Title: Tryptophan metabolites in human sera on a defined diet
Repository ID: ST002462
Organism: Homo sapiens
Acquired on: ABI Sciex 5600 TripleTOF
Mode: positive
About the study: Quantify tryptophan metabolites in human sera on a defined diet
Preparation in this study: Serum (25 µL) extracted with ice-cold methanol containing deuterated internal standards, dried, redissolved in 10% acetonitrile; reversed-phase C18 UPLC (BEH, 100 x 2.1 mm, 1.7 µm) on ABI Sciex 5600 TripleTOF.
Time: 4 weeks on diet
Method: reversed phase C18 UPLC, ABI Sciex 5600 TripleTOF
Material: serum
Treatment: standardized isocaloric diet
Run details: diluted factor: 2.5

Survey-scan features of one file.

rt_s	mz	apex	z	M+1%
856	476.020	4.2e2	-	-
856	399.827	3.0e2	-	-
856	381.305	2.9e2	-	-
856	392.406	2.9e2	-	-
856	445.013	2.2e2	-	-
856	369.229	1.6e2	-	-
856	493.448	1.5e2	-	-
856	411.356	1.4e2	-	-
856	420.804	1.3e2	-	-
856	419.801	1.3e2	-	-
856	375.368	1.2e2	-	-
856	494.375	1.1e2	-	-
858	214.202	8.0e2	-	-
858	198.205	6.7e2	-	-
858	474.366	4.2e2	3	56
858	349.328	4.1e2	-	-
858	446.665	3.8e2	-	-
858	351.279	3.3e2	-	-
858	451.435	3.0e2	-	-
858	473.355	2.9e2	-	-
858	423.820	2.2e2	-	-
858	436.395	1.8e2	-	-
858	435.397	1.8e2	-	-
858	409.416	1.7e2	-	-
858	391.818	1.6e2	-	-
858	349.302	1.5e2	-	-
858	205.165	1.4e2	-	-
858	273.198	1.2e2	-	-
858	173.171	1.1e2	-	-
858	170.134	9.6e1	-	-
860	475.395	6.4e2	2	63
860	250.169	5.1e2	-	-
860	489.406	4.4e2	-	-
860	429.386	2.6e2	-	-
860	212.187	2.4e2	-	-
860	305.268	2.4e2	-	-
860	200.186	1.9e2	-	-
860	419.303	1.2e2	-	-
860	365.298	1.0e2	-	-
860	193.142	1.0e2	-	-
863	483.910	3.8e2	-	-
863	380.295	3.8e2	-	-
863	306.312	2.8e2	-	-
863	367.339	2.4e2	-	-
863	317.248	1.4e2	-	-
863	420.370	1.4e2	-	-
865	280.686	8.5e2	-	-
865	283.432	6.5e2	-	-
865	371.232	5.2e2	-	-
865	492.424	3.1e2	-	-
865	273.251	2.5e2	-	-
865	372.234	2.2e2	-	-
865	315.214	2.1e2	-	-
865	433.420	1.6e2	-	-
865	372.400	1.4e2	-	-
867	172.150	6.6e2	1	15
867	472.886	6.6e2	2	93
867	353.220	4.4e2	-	-
867	464.874	3.8e2	-	-
867	493.716	2.5e2	3	85
867	399.360	2.5e2	-	-
867	276.260	8.9e1	-	-
869	469.382	7.3e2	-	-
869	223.192	6.3e2	-	-
869	415.202	6.3e2	-	-
869	499.389	4.5e2	-	-
869	389.313	4.2e2	-	-
869	393.341	3.8e2	-	-
869	433.344	1.5e2	-	-
869	337.269	1.3e2	-	-
869	405.422	9.7e1	-	-
872	453.849	7.6e2	-	-
872	279.190	6.9e2	1	18
872	287.233	6.3e2	-	-
872	194.135	4.3e2	-	-
872	431.361	4.3e2	2	28
872	291.300	4.2e2	-	-
872	322.300	3.8e2	-	-
872	481.027	2.5e2	-	-
872	479.039	2.3e2	-	-
872	291.256	1.6e2	-	-
872	317.283	1.2e2	-	-
874	245.252	5.3e2	-	-
874	450.871	4.7e2	2	70
874	342.318	3.8e2	2	38
874	473.364	3.2e2	-	-
874	305.190	2.5e2	-	-
874	367.287	2.5e2	-	-
874	432.334	2.4e2	-	-
874	189.182	1.9e2	-	-
874	436.398	1.5e2	-	-
874	488.042	1.5e2	-	-
874	397.236	1.4e2	-	-
874	111.126	8.1e1	-	-
874	142.136	8.1e1	-	-
876	442.354	6.7e2	1	43
876	495.367	4.6e2	3	56
876	249.211	2.5e2	-	-
876	251.227	2.4e2	-	-
876	439.877	2.1e2	-	-
876	300.178	1.8e2	-	-
876	280.264	1.8e2	-	-
876	236.192	1.7e2	-	-
876	477.381	1.3e2	-	-
876	361.311	1.3e2	-	-
876	90.514	1.1e2	-	-
879	425.339	8.8e2	1	33
879	489.419	5.9e2	-	-
879	354.235	4.8e2	-	-
879	239.264	4.6e2	-	-
879	307.297	4.2e2	-	-
879	471.435	3.7e2	-	-
879	490.418	3.4e2	-	-
879	319.261	3.3e2	-	-
879	356.230	2.8e2	-	-
879	461.379	2.8e2	-	-
879	252.259	2.7e2	-	-
879	278.239	2.5e2	-	-
879	466.013	2.4e2	-	-
879	475.432	2.0e2	-	-
879	295.229	1.9e2	-	-
879	137.145	1.4e2	-	-
881	250.204	7.8e2	-	-
881	149.146	5.1e2	-	-
881	209.175	4.3e2	-	-
881	420.339	3.8e2	2	46
881	409.345	3.1e2	-	-
881	369.240	2.7e2	-	-
881	383.363	2.4e2	-	-
881	459.353	2.1e2	-	-
881	240.262	1.6e2	-	-
881	449.683	1.4e2	-	-
883	467.353	6.2e2	-	-
883	354.292	5.7e2	-	-
883	467.430	2.7e2	-	-
883	383.412	1.7e2	-	-
883	349.324	1.6e2	-	-
883	278.278	1.3e2	-	-
886	431.331	8.0e2	2	50
886	135.129	7.6e2	-	-
886	237.210	3.5e2	-	-
886	399.312	2.0e2	-	-
886	293.234	1.9e2	-	-
886	464.695	1.1e2	-	-
888	219.197	4.5e2	-	-
888	422.812	4.3e2	2	65
888	451.335	4.1e2	3	51
888	347.306	3.2e2	-	-
888	489.415	3.1e2	-	-
888	485.381	3.1e2	-	-
888	421.308	2.8e2	-	-
888	466.349	2.7e2	-	-
888	459.303	2.7e2	-	-
888	428.852	2.6e2	-	-
888	305.277	2.4e2	-	-
888	403.824	2.1e2	-	-
888	495.296	2.1e2	-	-
888	483.435	2.1e2	-	-
888	402.825	1.9e2	-	-
888	437.332	1.9e2	-	-
888	491.392	1.8e2	-	-
888	415.355	1.8e2	-	-
888	400.320	1.0e2	-	-
888	283.206	9.8e1	-	-
890	226.203	6.5e2	-	-
890	409.313	3.7e2	2	59
890	211.191	3.0e2	-	-
890	229.223	2.5e2	-	-
890	225.208	2.4e2	-	-
890	124.975	2.2e2	-	-
890	181.177	2.2e2	-	-
890	498.722	1.5e2	-	-
890	199.189	1.1e2	-	-
890	199.116	8.3e1	-	-
890	496.735	7.9e1	-	-
890	188.073	7.9e1	-	-
890	467.370	7.0e1	-	-
892	493.396	6.2e2	-	-
892	169.138	4.5e2	-	-
892	487.354	2.8e2	-	-
892	149.110	2.7e2	-	-
892	365.309	2.6e2	-	-
892	482.905	1.9e2	-	-
895	95.093	8.3e2	-	-
895	121.111	2.4e2	-	-
895	490.919	1.8e2	-	-
895	123.091	8.8e1	-	-
897	395.148	8.3e2	-	-
897	385.355	2.6e2	-	-
897	327.290	1.5e2	-	-
897	396.377	1.5e2	-	-
897	327.115	1.1e2	-	-
899	111.089	8.6e2	-	-
899	368.261	7.8e2	-	-
899	81.075	7.2e2	-	-
899	294.275	6.4e2	-	-
899	278.276	5.3e2	-	-
899	123.127	4.8e2	-	-
899	147.130	4.6e2	-	-
899	114.101	4.6e2	-	-
899	471.381	4.4e2	2	70
899	108.090	3.9e2	-	-
899	85.070	2.8e2	-	-
899	375.292	2.1e2	-	-
902	480.398	7.2e2	-	-
902	485.364	5.4e2	3	55
902	463.395	5.3e2	-	-
902	470.687	4.8e2	-	-
902	498.390	4.8e2	-	-
902	403.321	3.9e2	-	-
902	493.899	3.8e2	-	-
902	361.209	3.7e2	-	-
902	387.298	3.6e2	-	-
902	487.358	3.4e2	-	-
902	499.403	3.1e2	-	-
902	484.381	2.9e2	-	-
902	423.394	2.8e2	-	-
902	460.382	2.3e2	-	-
902	477.413	2.2e2	-	-
902	469.406	2.1e2	-	-
902	269.168	2.0e2	-	-
902	497.393	1.7e2	-	-
902	441.294	1.7e2	-	-
902	255.259	1.6e2	-	-
902	465.409	1.4e2	-	-
902	391.832	1.3e2	-	-
902	310.274	1.2e2	-	-
902	321.267	1.0e2	-	-
902	358.347	7.5e1	-	-
904	401.337	6.5e2	1	32
904	479.894	5.3e2	-	-
904	383.358	2.1e2	-	-
904	431.401	1.3e2	-	-
904	363.206	1.2e2	-	-
904	337.202	1.2e2	-	-
904	143.972	1.0e2	-	-
904	280.267	1.0e2	-	-
904	136.073	1.0e2	-	-
904	220.202	9.6e1	-	-
904	115.974	5.8e1	-	-
904	255.224	5.7e1	-	-
906	169.138	7.7e2	-	-
906	341.345	3.5e2	-	-
906	178.138	2.9e2	-	-
906	451.360	2.0e2	-	-
906	483.712	2.0e2	3	86
906	419.799	1.9e2	-	-
906	415.325	1.9e2	-	-
906	417.381	1.9e2	-	-
906	139.124	1.8e2	-	-
906	362.308	1.4e2	-	-
906	253.244	1.4e2	-	-
906	355.150	9.4e1	-	-
906	243.235	8.2e1	-	-
906	474.355	8.1e1	-	-
906	341.309	8.0e1	-	-
909	449.364	2.8e2	2	38
909	457.878	2.0e2	2	86
909	456.346	2.0e2	-	-
909	469.371	1.7e2	-	-
909	343.234	1.7e2	-	-
909	420.800	1.3e2	-	-
909	359.353	1.2e2	-	-
909	399.368	1.1e2	-	-
909	99.977	9.1e1	-	-
909	103.964	6.6e1	-	-
911	489.383	6.7e2	-	-
911	441.336	5.7e2	-	-
911	460.358	4.7e2	2	67
911	323.290	2.3e2	-	-
911	438.371	2.2e2	-	-
911	295.258	2.0e2	-	-
911	463.359	2.0e2	-	-
911	261.248	1.5e2	-	-
911	412.817	1.4e2	-	-
911	282.280	1.1e2	-	-
911	337.265	8.5e1	-	-
913	278.278	6.9e2	-	-
913	97.109	4.9e2	-	-
913	226.239	8.6e1	-	-
913	94.072	5.5e1	-	-
915	237.246	2.2e2	-	-
915	150.103	1.6e2	-	-
915	167.050	1.1e2	-	-
918	209.211	8.2e2	-	-
918	227.224	5.3e2	-	-
918	321.276	4.4e2	1	31
918	174.650	3.0e2	-	-
918	251.227	2.3e2	-	-
918	229.166	2.0e2	-	-
918	219.233	1.3e2	-	-
918	316.297	1.2e2	-	-
920	275.303	5.7e2	1	19
920	471.395	2.4e2	-	-
920	435.396	2.1e2	-	-
920	463.391	2.0e2	-	-
920	299.290	1.8e2	-	-
920	347.297	1.5e2	-	-
920	421.380	1.3e2	-	-
920	383.862	7.2e1	-	-
922	389.311	3.6e2	-	-
922	438.341	3.4e2	1	41
922	117.080	2.9e2	-	-
922	249.209	1.4e2	-	-
922	404.323	1.2e2	-	-
922	435.865	1.0e2	-	-
922	229.238	9.7e1	-	-
922	454.350	8.6e1	-	-
922	406.420	6.8e1	-	-
925	315.289	5.6e2	2	40
925	487.353	3.2e2	-	-
925	223.192	2.9e2	-	-
925	487.405	2.7e2	-	-
925	391.406	2.0e2	-	-
925	425.324	1.5e2	-	-
925	459.306	1.2e2	-	-
925	393.255	1.1e2	-	-
925	373.315	1.0e2	-	-
925	294.272	9.4e1	-	-
927	111.126	2.5e2	-	-
927	221.176	9.2e1	-	-
932	277.246	6.5e2	-	-
932	402.818	2.8e2	-	-
932	289.224	2.0e2	-	-
932	391.400	1.6e2	-	-
932	380.289	1.5e2	-	-
932	433.382	1.5e2	-	-
932	220.205	9.2e1	-	-
932	327.113	6.8e1	-	-
932	84.051	6.8e1	-	-
934	411.312	6.4e2	-	-
934	489.417	5.8e2	-	-
934	209.211	4.0e2	-	-
934	435.323	3.1e2	-	-
934	364.352	2.7e2	-	-
934	341.305	2.6e2	-	-
934	427.353	2.2e2	-	-
934	239.173	1.8e2	-	-
934	379.324	1.7e2	-	-
934	350.240	1.4e2	-	-
934	490.035	1.3e2	-	-
934	389.385	1.3e2	-	-
934	373.320	1.2e2	-	-
934	352.237	1.1e2	-	-
934	377.862	6.6e1	-	-
936	191.199	2.4e2	-	-
936	328.268	1.2e2	-	-
936	395.375	1.0e2	-	-
936	211.191	8.2e1	-	-
936	74.065	6.6e1	-	-
936	90.514	5.6e1	-	-
938	143.119	4.7e2	-	-
938	451.418	4.1e2	-	-
938	463.395	3.5e2	-	-
938	167.159	3.3e2	-	-
938	153.141	3.3e2	-	-
938	163.164	3.2e2	-	-
938	177.181	3.2e2	-	-
938	199.225	3.0e2	-	-
938	424.408	3.0e2	-	-
938	149.146	2.8e2	-	-
938	495.452	2.8e2	-	-
938	324.325	2.6e2	-	-
938	135.129	2.6e2	-	-
938	363.350	2.5e2	-	-
938	139.124	2.5e2	-	-
938	129.102	2.4e2	-	-
938	337.275	2.4e2	-	-
938	165.180	2.3e2	-	-
938	321.246	2.3e2	-	-
938	223.228	2.3e2	-	-
938	283.206	2.2e2	-	-
938	461.382	2.0e2	-	-
938	151.163	1.9e2	-	-
938	155.194	1.8e2	-	-
938	280.265	1.7e2	-	-
938	296.292	1.7e2	-	-
938	137.145	1.6e2	-	-
938	127.159	1.6e2	-	-
938	99.125	1.6e2	-	-
938	336.167	1.5e2	-	-
938	205.216	1.4e2	-	-
938	223.266	1.4e2	-	-
938	210.215	1.3e2	-	-
938	270.309	1.3e2	-	-
938	169.211	1.3e2	-	-
938	121.111	1.3e2	-	-
938	342.219	1.1e2	-	-
938	84.003	1.0e2	-	-
938	97.108	9.9e1	-	-
941	227.224	8.7e2	-	-
941	171.154	6.7e2	1	18
941	339.221	5.9e2	1	17
941	157.137	5.4e2	1	18
941	305.279	5.3e2	-	-
941	181.177	4.9e2	-	-
941	331.301	4.5e2	-	-
941	195.194	4.3e2	-	-
941	241.242	4.0e2	-	-
941	113.142	2.1e2	-	-
